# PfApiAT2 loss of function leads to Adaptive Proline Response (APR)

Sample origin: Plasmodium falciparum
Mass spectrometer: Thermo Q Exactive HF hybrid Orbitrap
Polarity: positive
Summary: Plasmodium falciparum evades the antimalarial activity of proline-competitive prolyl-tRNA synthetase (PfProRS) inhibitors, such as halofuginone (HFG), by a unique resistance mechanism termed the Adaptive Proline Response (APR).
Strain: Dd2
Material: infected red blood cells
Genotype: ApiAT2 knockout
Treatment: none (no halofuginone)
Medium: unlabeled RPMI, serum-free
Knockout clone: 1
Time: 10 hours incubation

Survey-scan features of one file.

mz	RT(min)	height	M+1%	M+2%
145.954	8.46	3.4e5	-	-
154.058	8.46	1.6e6	-	-
136.048	8.46	1.0e6	-	-
90.055	8.46	3.7e5	-	-
186.213	8.47	3.7e5	-	-
343.197	8.47	2.7e6	18	-
414.234	8.48	7.0e5	-	-
365.178	8.48	3.2e5	-	-
102.128	8.49	2.6e6	-	-
143.154	8.50	3.7e5	-	-
161.136	8.50	2.7e6	4	-
146.165	8.50	1.3e6	-	-
83.060	8.51	3.8e5	-	-
214.099	8.51	3.1e5	-	-
331.649	8.51	2.9e5	-	-
275.103	8.51	2.6e5	-	-
253.121	8.51	9.6e5	12	4
105.110	8.52	1.7e6	-	-
291.077	8.52	5.2e5	-	-
218.113	8.52	3.3e5	-	-
191.066	8.52	3.5e6	8	-
213.048	8.52	6.5e5	-	-
173.055	8.52	6.5e5	-	-
156.029	8.53	3.9e5	-	-
170.092	8.54	4.8e5	-	-
144.982	8.54	9.9e5	-	-
70.065	8.55	6.5e5	-	-
102.128	8.55	2.8e6	-	-
146.165	8.55	1.8e6	-	-
123.081	8.55	6.1e5	-	-
203.219	8.55	2.8e5	-	-
198.052	8.56	1.4e6	7	8
75.100	8.56	1.4e6	-	-
182.079	8.56	5.9e5	8	-
219.145	8.56	9.1e5	-	-
146.980	8.56	4.5e5	-	-
83.060	8.56	3.8e5	-	-
216.063	8.59	4.4e5	-	-
72.081	8.59	3.0e5	-	-
203.102	8.59	8.3e5	11	-
